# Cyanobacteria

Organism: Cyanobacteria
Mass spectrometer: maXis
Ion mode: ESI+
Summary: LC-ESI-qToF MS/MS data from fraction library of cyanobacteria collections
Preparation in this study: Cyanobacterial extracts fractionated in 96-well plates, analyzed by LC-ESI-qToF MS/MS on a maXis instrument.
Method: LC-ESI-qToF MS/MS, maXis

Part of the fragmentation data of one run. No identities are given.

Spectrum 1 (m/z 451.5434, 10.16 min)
vs (>70%): 413.271
s (30-70%): 228.228,449.292
m (10-30%): 419.253,449.178,339.209,384.192,449.199,149.025,226.941,216.059,315.123,448.773,119.030,174.812,413.196,448.314,249.915

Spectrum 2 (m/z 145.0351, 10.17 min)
vs (>70%): 121.965
s (30-70%): 131.960,103.954,123.964
m (10-30%): 105.954
w (<10%): 133.959,106.956,122.972,132.951

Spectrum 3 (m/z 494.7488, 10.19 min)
vs (>70%): 226.951,492.542
s (30-70%): 362.924
m (10-30%): 381.031,492.788,425.329,278.791,289.915,270.135,283.249,493.201,439.242,454.778,456.142,242.286,419.110,463.267,469.217

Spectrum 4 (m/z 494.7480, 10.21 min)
vs (>70%): 226.952
s (30-70%): 492.545,187.058,254.856,463.776
m (10-30%): 456.962,463.811,453.788,242.865,362.958,453.485,294.948,488.304,492.306,288.918,362.921,358.997,437.230

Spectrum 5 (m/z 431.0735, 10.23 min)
vs (>70%): 226.952
m (10-30%): 158.964,429.321,362.932
w (<10%): 362.699,429.271,345.161,327.194,309.193,133.084,227.023,391.292,390.195,283.259,311.292,159.968,297.095,428.286

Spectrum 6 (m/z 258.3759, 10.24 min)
vs (>70%): 187.072,131.964,173.984,256.256,145.121
s (30-70%): 96.109,173.103

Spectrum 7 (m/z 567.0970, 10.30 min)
vs (>70%): 226.952
s (30-70%): 362.925,430.916,294.939,158.965
m (10-30%): 565.269,228.957,363.929,564.605,428.283,431.913,565.327,565.453,141.054,432.928,195.124,476.772,200.960

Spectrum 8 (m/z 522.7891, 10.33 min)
vs (>70%): 271.322,520.579,270.316
s (30-70%): 521.251,520.318
m (10-30%): 137.102,388.858,485.777,288.938,456.826,520.428,332.304,371.917,270.274,456.883,268.338,226.952,236.128

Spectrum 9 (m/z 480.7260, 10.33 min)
vs (>70%): 256.298,201.075,478.539
s (30-70%): 242.281,270.310,478.773,434.150,129.988,359.135,421.368,478.385,226.951,398.669,314.937,223.844,344.844,433.064,478.322

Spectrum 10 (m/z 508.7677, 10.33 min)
vs (>70%): 439.236,186.089,306.890,345.196,232.088,506.553,284.286,343.991,423.159
s (30-70%): 326.217,427.278,120.012,241.080,505.445,506.516,437.074,437.936,231.113

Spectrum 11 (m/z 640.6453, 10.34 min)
vs (>70%): 637.328,553.318,362.927
s (30-70%): 355.220,201.067,473.276,184.899,638.540,218.076,607.382,261.169,371.165,226.952,601.389,456.178,516.985,592.289,638.422

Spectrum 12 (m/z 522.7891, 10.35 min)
vs (>70%): 270.313
s (30-70%): 184.889,271.318,520.581,320.864,388.853,502.537,484.489,521.184,375.144,341.053,456.276,463.329,520.345,485.790,185.884
m (10-30%): 442.315,503.289

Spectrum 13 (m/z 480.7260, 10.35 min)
vs (>70%): 270.330,477.780,318.156
s (30-70%): 478.215,439.048,209.039,228.260,375.209,452.700,479.060,236.979,217.108,345.895,129.988,343.128,441.290,441.361

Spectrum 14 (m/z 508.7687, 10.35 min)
vs (>70%): 256.295
s (30-70%): 200.951,307.991,306.895,441.312,270.304,465.280,507.201,385.181,505.530,282.323,473.081,226.947,428.905,447.259,488.395,329.117,395.228

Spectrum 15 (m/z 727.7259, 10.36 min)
vs (>70%): 232.914,320.870,374.243,456.841,657.290,458.834,641.364,582.835,689.479,338.152,642.947,253.876,595.859,387.026,726.148
s (30-70%): 151.144,592.809,724.326

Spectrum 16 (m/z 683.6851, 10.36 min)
vs (>70%): 226.950,681.379
s (30-70%): 158.961,263.128,265.960,339.141,556.464,495.846,235.130,377.216,379.914,507.129,311.291,431.092,122.100,355.066,90.973,315.107

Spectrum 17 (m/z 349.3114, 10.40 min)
vs (>70%): 347.129,127.151,333.302
s (30-70%): 133.988,347.072,151.098,345.891,347.317,347.172

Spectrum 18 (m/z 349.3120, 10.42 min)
vs (>70%): 347.130,91.058
s (30-70%): 303.110,205.045,123.078,314.132,217.084,265.960,142.057,281.888,347.169

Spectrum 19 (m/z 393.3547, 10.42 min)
vs (>70%): 123.936,391.210,361.309,226.954,265.960
s (30-70%): 159.964,250.019,122.091,391.109,393.351,149.023,255.915,377.335,264.987,205.121,355.812

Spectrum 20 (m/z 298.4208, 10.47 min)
vs (>70%): 184.889
s (30-70%): 158.958,279.142,257.270,283.175,293.240,296.296,232.977,115.967,253.131,284.198,165.016,295.153,247.192,296.168,229.000
m (10-30%): 161.141,258.279

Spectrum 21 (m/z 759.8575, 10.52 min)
vs (>70%): 647.448,535.316
s (30-70%): 756.451,755.816,226.950,158.965,648.467,757.468,355.288,473.348,257.107,490.863,717.399,218.938,362.922,292.966,517.318,587.377

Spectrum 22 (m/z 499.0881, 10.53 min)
vs (>70%): 226.951
s (30-70%): 158.962
m (10-30%): 362.930,227.953,496.574,441.288,497.271
w (<10%): 388.857,228.133,158.988,122.098,149.030,464.274,175.128,230.922,311.187,466.244,129.990

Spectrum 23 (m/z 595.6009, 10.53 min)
vs (>70%): 456.852
s (30-70%): 221.800,389.845,320.864,252.878,362.930,404.901,254.281,429.229,441.326,326.895,525.291,593.265,409.137,283.266,226.950,516.961,592.645

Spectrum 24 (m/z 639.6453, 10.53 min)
vs (>70%): 226.954
s (30-70%): 637.339,432.839,312.325,109.064,569.301,283.266,626.766,563.295,239.971,252.868,637.919,430.210,259.108,362.930,592.803
m (10-30%): 366.955,406.910

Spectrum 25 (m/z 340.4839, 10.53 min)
vs (>70%): 338.352,163.061,158.963
s (30-70%): 229.895

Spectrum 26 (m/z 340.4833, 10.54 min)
vs (>70%): 235.113,299.321,184.204,338.143,324.099,133.985,204.870,100.110,180.980,312.325,144.135
s (30-70%): 301.138,332.906

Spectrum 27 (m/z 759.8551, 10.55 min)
vs (>70%): 647.450,226.948
s (30-70%): 648.452,158.966,691.578,758.224,758.027
m (10-30%): 178.993,589.877,302.199,496.877,757.435,430.945,265.949,417.149,528.544,535.326,284.807

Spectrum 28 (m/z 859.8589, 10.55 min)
vs (>70%): 441.295,522.598
m (10-30%): 523.603,442.297,226.950,430.905
w (<10%): 434.858,243.952,728.597,121.062,315.150,485.801,158.966,427.318,134.087,294.938,566.893,719.873

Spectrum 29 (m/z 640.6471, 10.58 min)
vs (>70%): 570.329,226.948,287.126,432.984,610.413,277.189,345.149,619.389,284.269,168.978
s (30-70%): 119.084,158.962,293.143,357.152,283.267,353.798,439.238,441.238

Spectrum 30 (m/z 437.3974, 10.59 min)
vs (>70%): 362.343,251.086,252.876
s (30-70%): 369.253,338.883,320.869,322.867,281.713,165.008,323.214,429.422,434.287,422.436,225.179,373.148,333.163,346.148,434.466

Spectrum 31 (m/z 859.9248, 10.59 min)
vs (>70%): 441.297
m (10-30%): 442.299,522.592,523.597
w (<10%): 226.951,320.863,158.966,443.303,318.875,560.481,187.162,250.891

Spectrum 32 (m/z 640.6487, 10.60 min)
vs (>70%): 265.965,569.307,294.958
s (30-70%): 311.291,569.338,157.127,555.391,242.930,572.240,373.283,441.311,333.225,345.105,572.502,106.950,500.863,430.908,621.332

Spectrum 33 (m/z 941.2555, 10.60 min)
vs (>70%): 522.596
s (30-70%): 226.952,523.596
m (10-30%): 430.909,362.928
w (<10%): 566.887,468.812,217.110,634.881,265.973,524.601,268.956,510.596,521.590,493.171,509.607,227.965,343.223

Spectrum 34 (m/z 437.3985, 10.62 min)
vs (>70%): 434.292,184.889,296.128,406.212
s (30-70%): 320.881,127.115,232.985,226.073,250.885,315.152,367.039,374.318,371.820,353.844,241.070,300.848,395.946,252.871

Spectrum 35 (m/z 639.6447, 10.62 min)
vs (>70%): 283.262,569.312,430.923
s (30-70%): 265.966,217.095,637.549,437.235,591.301,381.292,221.142,158.965,636.391,166.009,255.237,310.306,404.917,200.973,159.966

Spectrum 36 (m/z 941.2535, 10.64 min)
vs (>70%): 522.596
m (10-30%): 523.598,226.950
w (<10%): 158.966,441.294,524.611,518.559,488.406,520.575,465.522,430.912

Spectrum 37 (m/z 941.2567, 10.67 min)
vs (>70%): 522.596
s (30-70%): 523.600
m (10-30%): 226.952,524.606
w (<10%): 220.941,430.917,265.962,242.930,939.612,273.940,441.297,415.189,518.573,872.847,936.805,574.857,604.548,868.560

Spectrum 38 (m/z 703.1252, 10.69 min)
vs (>70%): 226.950
s (30-70%): 430.910,158.963
m (10-30%): 701.395,287.131,362.924,498.901,294.937,431.919,701.324,700.407,699.396,428.948,382.964,459.898,344.969,523.947,283.192

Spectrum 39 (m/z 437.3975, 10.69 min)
vs (>70%): 184.883
s (30-70%): 270.001,242.282,371.162,199.096,251.042,422.240,244.092,399.347,300.969,388.839,352.150,309.336,433.299,435.304,320.861

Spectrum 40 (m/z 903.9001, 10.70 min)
vs (>70%): 226.949
m (10-30%): 575.258,480.544,362.928,294.939,634.869,566.914,770.848,662.305,430.909,515.233,702.879,498.900
w (<10%): 537.280,702.842,158.969,577.512,517.630

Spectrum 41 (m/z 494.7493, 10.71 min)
vs (>70%): 226.952
m (10-30%): 362.925,492.540,271.315,491.293,463.279,240.273,242.293,158.963,293.146,437.239,363.794,464.535,292.972,428.198,294.939,144.075,492.793

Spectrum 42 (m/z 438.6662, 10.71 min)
vs (>70%): 319.693,436.265,315.154,371.156,351.105,380.790,268.969
s (30-70%): 242.279,384.156,222.924,386.754,435.227,272.085,359.118,400.126,410.030,298.341,331.161

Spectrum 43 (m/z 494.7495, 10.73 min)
vs (>70%): 226.952
s (30-70%): 492.551,362.927,270.318,493.230
m (10-30%): 320.876,409.154,307.215,436.511,215.796,242.292,243.284,463.270,490.268,294.945,386.262,487.813,253.910

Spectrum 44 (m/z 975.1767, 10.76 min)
vs (>70%): 226.951
m (10-30%): 838.842,430.914,702.862,522.597,442.302,294.940,441.299,226.121
w (<10%): 907.504,157.989,499.906,634.865,839.864,242.926,906.821,924.814,300.007

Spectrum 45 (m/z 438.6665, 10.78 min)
vs (>70%): 315.156
s (30-70%): 214.254,375.246,436.945,273.061,435.260,321.874,419.224,355.837,205.845,436.269,322.856,227.883,269.959,226.941,270.315,304.976,385.913

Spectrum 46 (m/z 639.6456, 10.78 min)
vs (>70%): 569.309,283.268,226.952,570.326
s (30-70%): 263.130,423.894,637.527,200.099,257.135,197.977,606.893,637.964,245.060,108.083,537.912,637.482,603.917,601.362

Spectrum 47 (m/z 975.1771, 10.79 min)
vs (>70%): 226.951
s (30-70%): 362.928,430.914
m (10-30%): 702.863,838.839,441.292,566.887,285.013,431.933,227.957,924.245,472.936,903.570,181.049,297.111,588.775
w (<10%): 580.313,358.918

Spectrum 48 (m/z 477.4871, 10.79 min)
vs (>70%): 228.271,441.298
s (30-70%): 270.325,136.006,475.510,243.116,477.485,141.162,337.159,277.906,244.123,474.443,181.124,184.886,257.298,474.343,130.971,215.091

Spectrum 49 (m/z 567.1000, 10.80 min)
vs (>70%): 362.927,226.951
s (30-70%): 430.915
m (10-30%): 294.940,158.962,363.930,565.250,495.848,498.902,431.921,565.341,227.966
w (<10%): 547.365,564.602,364.925,543.368,564.353,270.312

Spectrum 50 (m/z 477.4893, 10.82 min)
vs (>70%): 475.290
s (30-70%): 226.950,441.294,460.350,385.249,446.281,134.999,216.916,337.171,457.281,474.396,459.272,111.041,344.876,431.334,451.111,474.348,475.389

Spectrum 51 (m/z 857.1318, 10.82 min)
vs (>70%): 441.297
s (30-70%): 438.500
m (10-30%): 442.302,439.507,226.950
w (<10%): 362.926,171.005,158.965,854.601,443.298

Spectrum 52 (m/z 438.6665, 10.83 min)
vs (>70%): 242.283
s (30-70%): 270.312,233.110,436.302,215.255,402.263,214.257,406.227,436.208,399.935,188.996,300.969,301.162,370.225,191.089,191.895,212.238,217.793

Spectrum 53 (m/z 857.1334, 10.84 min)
vs (>70%): 441.298,438.502
s (30-70%): 442.301,226.950
m (10-30%): 439.504
w (<10%): 440.503,215.030,855.625,443.304,854.663,265.961,261.223,333.959,265.116,723.861,441.522,269.047,536.607

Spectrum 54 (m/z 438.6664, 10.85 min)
vs (>70%): 242.286,129.989,315.159,214.252
s (30-70%): 402.757,181.087,424.951,365.184,113.096,378.046,215.249,236.987,244.129,317.203,341.805,165.016,346.778,369.199

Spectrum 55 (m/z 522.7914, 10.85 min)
vs (>70%): 270.316,520.572
s (30-70%): 252.872,320.863,250.881
m (10-30%): 455.316,485.810,184.891,503.364,520.817,271.322,415.301,237.929,317.898,440.014,185.155,268.307,503.309

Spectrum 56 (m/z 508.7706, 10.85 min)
vs (>70%): 441.292
s (30-70%): 256.299,442.301
m (10-30%): 199.171,477.303,216.902,464.183,243.115,372.163,308.891,323.683,112.963,437.234,440.252,306.892,506.275,271.157,287.133

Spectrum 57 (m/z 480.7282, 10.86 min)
vs (>70%): 441.294
m (10-30%): 442.306,478.315,443.294,184.893,227.088
w (<10%): 242.280,395.435,226.938,166.086,256.300,163.150,243.302,397.138,478.287,204.144,252.871,269.299

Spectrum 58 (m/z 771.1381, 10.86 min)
vs (>70%): 226.951
s (30-70%): 498.902,362.925,430.913,634.871
m (10-30%): 158.963,566.888,441.294,220.950,227.953,567.889,768.522,158.988,704.388,191.113,610.865,337.207,363.921

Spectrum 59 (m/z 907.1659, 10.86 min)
vs (>70%): 226.950
m (10-30%): 634.876,494.568,903.567,294.934,362.931,904.564,702.862,430.910,592.262,455.322,593.275,158.963,566.886,662.299,156.985,661.301,770.855

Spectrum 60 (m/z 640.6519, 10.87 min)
vs (>70%): 283.264,108.087,127.039
s (30-70%): 637.541,638.461,632.952,437.792,606.398,183.098,393.214,570.865,158.969,436.947,226.951,302.971,261.174,300.972,441.298

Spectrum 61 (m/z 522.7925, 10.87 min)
vs (>70%): 270.312
s (30-70%): 520.578,455.315,184.884,320.860,177.111,283.171,520.334
m (10-30%): 521.255,271.321,519.383,521.193,503.303,441.299,516.833,388.858,519.837,272.321

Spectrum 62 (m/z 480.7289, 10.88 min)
vs (>70%): 441.297
s (30-70%): 442.302
m (10-30%): 477.483,333.210,478.295,121.068,247.204,226.953,343.163,177.116,206.877,315.174,297.159,477.277,127.146,352.109,242.291,276.941

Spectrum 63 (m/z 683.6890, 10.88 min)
vs (>70%): 441.302,613.340,614.336
s (30-70%): 378.216,320.960,615.374,657.491,430.907,488.484,229.132,384.289,390.846,495.861,295.050,502.391,158.965,394.182,476.986

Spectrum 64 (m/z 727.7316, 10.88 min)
vs (>70%): 725.588,685.439,226.954,252.873
s (30-70%): 686.428,242.924,524.838,592.812,312.254,109.105,158.969,135.001,311.175,584.885,561.358,178.116,441.296,87.084

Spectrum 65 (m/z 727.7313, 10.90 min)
vs (>70%): 685.427,226.950,320.858
s (30-70%): 725.583,725.466,686.434,687.443,488.779,724.522,242.930,265.962,298.904,469.208,174.938,209.041,404.928,618.294,158.965

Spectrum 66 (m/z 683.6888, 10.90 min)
vs (>70%): 613.354,681.446
s (30-70%): 614.347,680.615,307.193,200.953,479.331,665.402,173.016,221.089,419.231,650.914,150.126,549.306,158.964,401.947,186.085,509.261

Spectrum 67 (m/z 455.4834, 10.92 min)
vs (>70%): 175.016,453.285,189.022
s (30-70%): 453.785,453.224,347.931,316.165,329.172,158.897,217.232,320.853,395.193,453.501,201.040,256.258,346.777,315.154

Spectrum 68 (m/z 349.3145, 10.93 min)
vs (>70%): 151.094,129.985,347.183,333.311,347.250
s (30-70%): 124.111,347.072,191.105,260.930,227.199,347.124

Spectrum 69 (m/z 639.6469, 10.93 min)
vs (>70%): 226.949,283.267
s (30-70%): 569.308,336.928,158.970,264.930,358.277,431.965,618.828,514.261,637.451,248.209,129.989,636.659
m (10-30%): 108.085,363.922,370.940,430.918

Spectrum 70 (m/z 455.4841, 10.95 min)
vs (>70%): 254.280
s (30-70%): 453.304,453.258,289.078,298.343,252.879,453.526,182.895,226.248,109.884,140.859,282.307,320.860,270.966,436.488,407.326,435.213,245.099

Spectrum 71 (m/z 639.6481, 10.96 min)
vs (>70%): 569.309,158.963,336.924
s (30-70%): 287.152,503.381,311.290,371.220,581.476,295.217,350.988,369.336,389.780,271.982,169.980,367.117,248.212,304.976,405.336

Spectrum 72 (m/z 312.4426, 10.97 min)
vs (>70%): 158.963,310.309
s (30-70%): 107.969,277.182,226.953,227.958,243.041,168.030,161.039,310.130

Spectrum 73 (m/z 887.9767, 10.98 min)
vs (>70%): 455.312
s (30-70%): 456.314,158.962
m (10-30%): 226.949,454.500,457.317,209.038,430.913,441.299,494.564,179.027,362.929,605.916
w (<10%): 457.276,257.074,129.984,341.087,387.203

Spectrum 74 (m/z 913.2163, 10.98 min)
vs (>70%): 494.565
s (30-70%): 226.950,495.567
m (10-30%): 529.018,442.290,362.927,482.542,200.954,158.966
w (<10%): 848.511,818.268,828.357,337.930,185.892,466.388,476.225,480.557,183.138
